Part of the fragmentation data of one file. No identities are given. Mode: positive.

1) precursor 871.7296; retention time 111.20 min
| 871.7313 | 828 |
| 804.5441 | 75 |
| 521.4484 | 61 |
| 265.1928 | 63 |
| 226.9472 | 83 |
| 206.0140 | 87 |
| 158.9617 | 94 |
| 157.1556 | 51 |
| 71.0882 | 75 |
| 46.0658 | 999 |

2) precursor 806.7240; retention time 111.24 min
| 806.7219 | 999 |
| 747.4931 | 330 |
| 579.4265 | 212 |
| 577.5176 | 208 |
| 527.3236 | 183 |
| 519.4313 | 148 |
| 328.1770 | 138 |
| 184.0734 | 974 |
| 116.1401 | 171 |
| 69.0321 | 254 |

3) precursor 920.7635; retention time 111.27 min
| 779.6577 | 39 |
| 501.3925 | 44 |
| 491.3747 | 79 |
| 489.3829 | 51 |
| 341.2986 | 52 |
| 97.0620 | 49 |
| 96.0442 | 39 |
| 69.0706 | 63 |
| 60.0819 | 56 |
| 46.0655 | 999 |

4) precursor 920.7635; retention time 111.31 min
| 764.6374 | 35 |
| 575.5028 | 33 |
| 276.2012 | 41 |
| 105.0694 | 36 |
| 60.0814 | 90 |
| 47.0683 | 35 |
| 46.0653 | 999 |

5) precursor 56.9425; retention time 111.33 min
| 56.9432 | 999 |
| 41.0379 | 164 |
| 40.0292 | 179 |

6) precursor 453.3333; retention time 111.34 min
| 453.3306 | 267 |
| 408.7865 | 106 |
| 379.7857 | 36 |
| 363.7896 | 149 |
| 318.7927 | 172 |
| 289.7885 | 52 |
| 273.7941 | 68 |
| 187.0356 | 999 |
| 69.0689 | 46 |

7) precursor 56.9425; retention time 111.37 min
| 57.0683 | 15 |
| 57.0534 | 55 |
| 56.9405 | 213 |
| 56.0795 | 19 |
| 56.0486 | 156 |
| 55.9624 | 11 |
| 55.9346 | 999 |

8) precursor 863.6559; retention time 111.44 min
| 863.6517 | 999 |
| 796.5287 | 58 |
| 603.5308 | 33 |
| 491.3893 | 39 |
| 276.0916 | 39 |
| 267.7247 | 47 |
| 197.0795 | 56 |
| 100.1116 | 143 |
| 89.1164 | 48 |
| 46.0671 | 46 |

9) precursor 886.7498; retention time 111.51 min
| 869.7200 | 50 |
| 613.4828 | 131 |
| 577.5168 | 330 |
| 576.5032 | 264 |
| 575.5013 | 999 |
| 283.0161 | 53 |
| 277.2175 | 42 |
| 217.1916 | 49 |
| 140.0643 | 38 |
| 100.1100 | 38 |

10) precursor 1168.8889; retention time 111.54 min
| 1168.8823 | 818 |
| 741.5201 | 167 |
| 740.5218 | 999 |
| 600.5030 | 55 |
| 599.5029 | 642 |
| 570.4036 | 57 |
| 428.3636 | 62 |
| 226.9486 | 41 |
| 221.1088 | 53 |
| 165.0873 | 61 |

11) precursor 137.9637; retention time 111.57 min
| 97.0001 | 505 |
| 81.9347 | 999 |
| 78.0288 | 411 |
| 77.0393 | 670 |
| 65.0669 | 96 |
| 64.9776 | 225 |

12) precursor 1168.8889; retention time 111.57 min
| 1168.8835 | 797 |
| 1145.9917 | 36 |
| 741.5292 | 100 |
| 740.5193 | 999 |
| 600.5077 | 97 |
| 599.5027 | 375 |
| 570.3872 | 123 |
| 282.2791 | 39 |
| 170.8390 | 47 |
| 119.0837 | 46 |

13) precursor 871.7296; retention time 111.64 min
| 871.7234 | 552 |
| 804.5431 | 89 |
| 621.4805 | 32 |
| 572.4786 | 31 |
| 543.4012 | 36 |
| 499.4280 | 54 |
| 74.0975 | 57 |
| 60.0563 | 52 |
| 47.0687 | 74 |
| 46.0654 | 999 |

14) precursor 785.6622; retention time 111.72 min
| 785.6606 | 999 |
| 641.8459 | 25 |
| 586.4841 | 16 |
| 515.4088 | 16 |
| 378.9182 | 16 |
| 341.3025 | 18 |
| 200.9481 | 19 |
| 184.0720 | 342 |
| 121.0474 | 20 |
| 57.0690 | 33 |

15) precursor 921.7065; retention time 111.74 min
| 921.6958 | 999 |
| 789.9989 | 16 |
| 677.9709 | 15 |
| 619.4637 | 45 |
| 593.4501 | 14 |
| 497.2211 | 14 |
| 451.9491 | 13 |
| 97.1007 | 13 |
| 83.0837 | 16 |
| 46.0658 | 224 |

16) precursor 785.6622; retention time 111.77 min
| 785.6623 | 999 |
| 691.1350 | 45 |
| 649.7827 | 23 |
| 507.4331 | 27 |
| 493.4163 | 32 |
| 378.9216 | 33 |
| 226.9510 | 23 |
| 201.1264 | 28 |
| 184.0716 | 636 |
| 125.0009 | 31 |

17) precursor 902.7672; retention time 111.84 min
| 902.7802 | 385 |
| 854.7344 | 184 |
| 853.7233 | 999 |
| 598.4919 | 134 |
| 597.4877 | 379 |
| 575.4932 | 276 |
| 573.4800 | 116 |
| 261.2204 | 149 |
| 100.1131 | 115 |
| 46.0661 | 173 |

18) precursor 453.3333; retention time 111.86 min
| 453.3316 | 223 |
| 408.7840 | 111 |
| 379.7844 | 36 |
| 363.7894 | 104 |
| 319.7984 | 46 |
| 318.7900 | 189 |
| 187.0353 | 999 |
| 90.9755 | 56 |
| 87.9825 | 34 |

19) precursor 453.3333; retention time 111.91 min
| 453.3350 | 273 |
| 408.7874 | 131 |
| 379.7792 | 52 |
| 363.7878 | 139 |
| 319.7970 | 50 |
| 318.7904 | 305 |
| 273.7923 | 44 |
| 262.8551 | 47 |
| 187.0355 | 999 |
| 172.8609 | 55 |

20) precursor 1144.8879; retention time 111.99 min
| 1144.8868 | 754 |
| 717.5303 | 85 |
| 716.5203 | 999 |
| 576.5127 | 90 |
| 575.4979 | 465 |
| 570.3867 | 62 |
| 455.2809 | 42 |

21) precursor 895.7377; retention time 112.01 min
| 895.7302 | 999 |
| 613.4821 | 57 |
| 598.4858 | 25 |
| 591.5182 | 29 |
| 226.9510 | 66 |
| 189.1629 | 26 |
| 46.0659 | 771 |
| 45.0444 | 62 |

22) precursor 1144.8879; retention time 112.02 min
| 1144.8833 | 692 |
| 717.5200 | 85 |
| 716.5207 | 999 |
| 598.3150 | 30 |
| 576.5007 | 49 |
| 575.4993 | 664 |
| 570.3959 | 82 |

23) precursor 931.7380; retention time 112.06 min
| 931.7359 | 999 |
| 873.6884 | 22 |
| 858.7478 | 23 |
| 577.5160 | 41 |
| 575.5028 | 27 |
| 441.2016 | 23 |
| 404.9103 | 22 |
| 309.2699 | 43 |
| 166.0929 | 32 |
| 46.0656 | 245 |

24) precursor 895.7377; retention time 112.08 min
| 895.7332 | 999 |
| 340.2902 | 25 |
| 136.0845 | 28 |
| 46.0661 | 822 |

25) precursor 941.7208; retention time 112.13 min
| 941.7162 | 999 |
| 874.6946 | 83 |
| 873.6935 | 202 |
| 597.4876 | 45 |
| 317.2045 | 75 |
| 203.1384 | 25 |
| 140.0654 | 19 |
| 121.1024 | 22 |
| 91.0572 | 37 |
| 74.0585 | 28 |

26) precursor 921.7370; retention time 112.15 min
| 921.7408 | 999 |
| 677.9779 | 10 |
| 639.4827 | 10 |
| 605.5948 | 12 |
| 317.2077 | 25 |
| 158.9645 | 10 |
| 109.1025 | 12 |
| 97.0617 | 9 |
| 46.0662 | 79 |
| 41.0392 | 10 |

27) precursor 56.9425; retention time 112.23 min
| 56.9419 | 187 |
| 56.5363 | 26 |
| 56.0499 | 84 |
| 55.9346 | 999 |

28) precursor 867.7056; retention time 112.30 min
| 867.7034 | 818 |
| 851.7081 | 327 |
| 599.4989 | 218 |
| 597.4874 | 749 |
| 573.4890 | 941 |
| 571.4711 | 999 |
| 569.4548 | 66 |
| 317.2464 | 75 |
| 261.2194 | 240 |
| 237.2204 | 66 |

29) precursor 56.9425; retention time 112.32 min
| 56.9406 | 999 |
| 41.0265 | 532 |

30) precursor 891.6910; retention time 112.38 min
| 891.6996 | 999 |
| 824.6860 | 74 |
| 823.6768 | 443 |
| 619.5224 | 56 |
| 618.5143 | 98 |
| 593.5186 | 54 |
| 578.5212 | 56 |
| 577.5182 | 55 |
| 573.4822 | 70 |
| 90.0894 | 78 |

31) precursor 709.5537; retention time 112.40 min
| 709.5502 | 999 |
| 664.4482 | 35 |
| 560.4127 | 32 |
| 559.4099 | 265 |
| 558.4156 | 42 |
| 557.4203 | 69 |
| 341.2109 | 44 |
| 191.0677 | 127 |
| 74.0960 | 82 |
| 46.0660 | 110 |

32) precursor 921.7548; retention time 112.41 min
| 921.7479 | 999 |
| 887.6219 | 7 |
| 639.4894 | 8 |
| 334.2344 | 10 |
| 321.2356 | 9 |
| 319.2502 | 7 |
| 317.2072 | 14 |
| 121.0498 | 40 |
| 47.0633 | 14 |
| 46.0656 | 64 |

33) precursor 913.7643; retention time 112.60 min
| 913.7581 | 39 |
| 896.7428 | 86 |
| 616.4897 | 32 |
| 615.4955 | 41 |
| 613.4881 | 31 |
| 603.5208 | 72 |
| 602.5206 | 999 |
| 601.5185 | 380 |

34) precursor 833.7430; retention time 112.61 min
| 833.7337 | 999 |
| 815.7985 | 257 |
| 604.5135 | 73 |
| 551.5625 | 65 |
| 550.5554 | 129 |
| 533.4517 | 95 |
| 520.4362 | 164 |
| 226.9532 | 140 |
| 184.0663 | 75 |
| 69.0710 | 71 |

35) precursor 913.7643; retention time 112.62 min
| 913.7668 | 51 |
| 896.7339 | 54 |
| 614.4887 | 56 |
| 603.5316 | 44 |
| 602.5214 | 999 |
| 601.5175 | 420 |
| 337.2699 | 40 |
| 95.0846 | 41 |
| 83.0860 | 44 |
| 81.0695 | 57 |

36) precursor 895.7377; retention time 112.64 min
| 895.7352 | 999 |
| 877.8338 | 24 |
| 601.5178 | 89 |
| 312.2417 | 23 |
| 285.2216 | 31 |
| 279.2255 | 34 |
| 268.2083 | 22 |
| 218.9227 | 42 |
| 185.1314 | 21 |
| 46.0657 | 508 |

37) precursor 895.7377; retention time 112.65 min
| 895.7319 | 999 |
| 827.6906 | 38 |
| 602.5159 | 51 |
| 601.5159 | 155 |
| 595.5172 | 60 |
| 575.4792 | 53 |
| 193.1372 | 40 |
| 95.0846 | 32 |
| 57.0690 | 59 |
| 46.0655 | 313 |

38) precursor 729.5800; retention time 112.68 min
| 729.5780 | 218 |
| 670.5609 | 238 |
| 669.5579 | 999 |
| 369.3534 | 75 |
| 301.2021 | 45 |
| 209.1840 | 44 |
| 184.0742 | 100 |

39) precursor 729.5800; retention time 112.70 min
| 729.5773 | 207 |
| 670.5618 | 320 |
| 669.5573 | 999 |
| 433.0599 | 53 |
| 301.2074 | 78 |
| 184.0725 | 56 |

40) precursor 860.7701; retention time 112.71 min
| 151.1119 | 34 |
| 67.0550 | 46 |
| 60.0814 | 999 |
| 60.0558 | 166 |
| 59.0609 | 40 |

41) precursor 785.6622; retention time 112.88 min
| 785.6614 | 999 |
| 543.4268 | 22 |
| 508.4342 | 22 |
| 331.3336 | 21 |
| 197.1873 | 21 |
| 185.0708 | 47 |
| 184.0728 | 451 |
| 86.0950 | 22 |
| 56.0495 | 16 |

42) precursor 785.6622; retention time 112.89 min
| 785.6612 | 999 |
| 554.9578 | 30 |
| 543.4301 | 17 |
| 515.4061 | 18 |
| 185.0771 | 24 |
| 184.0721 | 436 |
| 104.1059 | 16 |
| 57.0686 | 29 |
| 57.0341 | 20 |
| 55.0556 | 19 |

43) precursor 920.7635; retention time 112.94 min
| 903.7254 | 42 |
| 852.6603 | 41 |
| 620.5386 | 73 |
| 318.2061 | 57 |
| 295.2428 | 62 |
| 133.1017 | 42 |
| 121.0504 | 123 |
| 89.1162 | 71 |
| 75.0538 | 45 |
| 46.0657 | 999 |

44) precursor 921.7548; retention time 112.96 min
| 921.7490 | 999 |
| 639.5012 | 9 |
| 637.4683 | 25 |
| 545.9428 | 10 |
| 317.1978 | 16 |
| 274.9615 | 13 |
| 121.0475 | 27 |
| 97.0485 | 11 |
| 47.0713 | 18 |
| 46.0659 | 149 |

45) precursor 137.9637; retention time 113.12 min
| 123.0694 | 999 |
| 94.0264 | 554 |
| 84.9363 | 349 |
| 82.0638 | 510 |
| 81.9371 | 822 |
| 79.0557 | 363 |
| 77.0397 | 135 |
| 69.9175 | 337 |

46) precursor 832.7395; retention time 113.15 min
| 832.7363 | 999 |
| 814.8008 | 218 |
| 649.5093 | 211 |
| 605.5319 | 125 |
| 574.4825 | 230 |
| 545.4557 | 110 |
| 521.4574 | 153 |
| 193.1573 | 121 |
| 184.0694 | 249 |
| 57.0700 | 271 |

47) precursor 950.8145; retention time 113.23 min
| 100.1120 | 999 |
| 83.0862 | 154 |
| 74.0964 | 45 |

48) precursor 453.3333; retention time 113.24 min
| 453.3323 | 223 |
| 408.7859 | 148 |
| 379.7860 | 38 |
| 363.7882 | 137 |
| 318.7895 | 268 |
| 289.7878 | 32 |
| 187.0363 | 999 |
| 74.0983 | 42 |

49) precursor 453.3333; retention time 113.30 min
| 453.3308 | 223 |
| 408.7871 | 204 |
| 379.7798 | 67 |
| 363.7875 | 190 |
| 319.8014 | 41 |
| 318.7918 | 166 |
| 289.7896 | 47 |
| 273.7954 | 39 |
| 187.0357 | 999 |
| 90.9763 | 77 |

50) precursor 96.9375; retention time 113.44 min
| 76.9972 | 448 |
| 56.0494 | 147 |
| 55.9457 | 717 |
| 55.0203 | 999 |
| 46.9871 | 528 |

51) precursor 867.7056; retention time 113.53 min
| 867.7022 | 999 |
| 851.7076 | 207 |
| 597.4874 | 125 |
| 595.4720 | 204 |
| 575.5017 | 127 |
| 573.4872 | 604 |
| 571.4673 | 158 |
| 547.4725 | 79 |
| 261.2182 | 124 |
| 243.2102 | 115 |

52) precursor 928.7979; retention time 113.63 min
| 928.7962 | 672 |
| 880.7444 | 257 |
| 879.7351 | 999 |
| 861.7182 | 149 |
| 601.5170 | 410 |
| 599.4992 | 161 |
| 597.4813 | 611 |
| 262.2242 | 140 |
| 259.2055 | 154 |
| 173.1267 | 128 |

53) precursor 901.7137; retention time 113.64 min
| 901.7120 | 444 |
| 855.7050 | 118 |
| 833.5814 | 95 |
| 802.6262 | 69 |
| 801.6201 | 220 |
| 756.6235 | 129 |
| 745.5869 | 121 |
| 714.5726 | 71 |
| 101.1152 | 187 |
| 100.1118 | 999 |

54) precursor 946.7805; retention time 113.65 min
| 46.0658 | 999 |

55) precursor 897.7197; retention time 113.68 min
| 865.1578 | 32 |
| 829.5369 | 41 |
| 336.3172 | 41 |
| 64.9751 | 30 |
| 46.0659 | 999 |

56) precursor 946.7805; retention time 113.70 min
| 317.2046 | 51 |
| 74.0952 | 41 |
| 71.0807 | 39 |
| 46.0658 | 999 |

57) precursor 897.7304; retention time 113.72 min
| 830.5682 | 35 |
| 47.0689 | 36 |
| 46.0661 | 999 |

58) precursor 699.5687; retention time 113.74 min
| 699.5651 | 999 |
| 664.2967 | 24 |
| 369.3441 | 24 |
| 344.7294 | 19 |
| 331.2238 | 149 |
| 299.1968 | 79 |
| 149.1311 | 24 |
| 120.0880 | 18 |
| 90.9774 | 26 |
| 46.0659 | 28 |

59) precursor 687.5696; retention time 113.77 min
| 687.5679 | 999 |
| 432.3635 | 33 |
| 431.3585 | 67 |
| 319.2213 | 278 |
| 279.8961 | 16 |
| 279.2301 | 20 |
| 256.2107 | 26 |
| 191.1777 | 37 |
| 109.0994 | 22 |
| 105.0705 | 18 |

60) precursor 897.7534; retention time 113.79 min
| 72.0803 | 41 |
| 46.0658 | 999 |

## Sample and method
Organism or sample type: Homo sapiens
Instrument: 6545 Q-TOF LC/MS
Study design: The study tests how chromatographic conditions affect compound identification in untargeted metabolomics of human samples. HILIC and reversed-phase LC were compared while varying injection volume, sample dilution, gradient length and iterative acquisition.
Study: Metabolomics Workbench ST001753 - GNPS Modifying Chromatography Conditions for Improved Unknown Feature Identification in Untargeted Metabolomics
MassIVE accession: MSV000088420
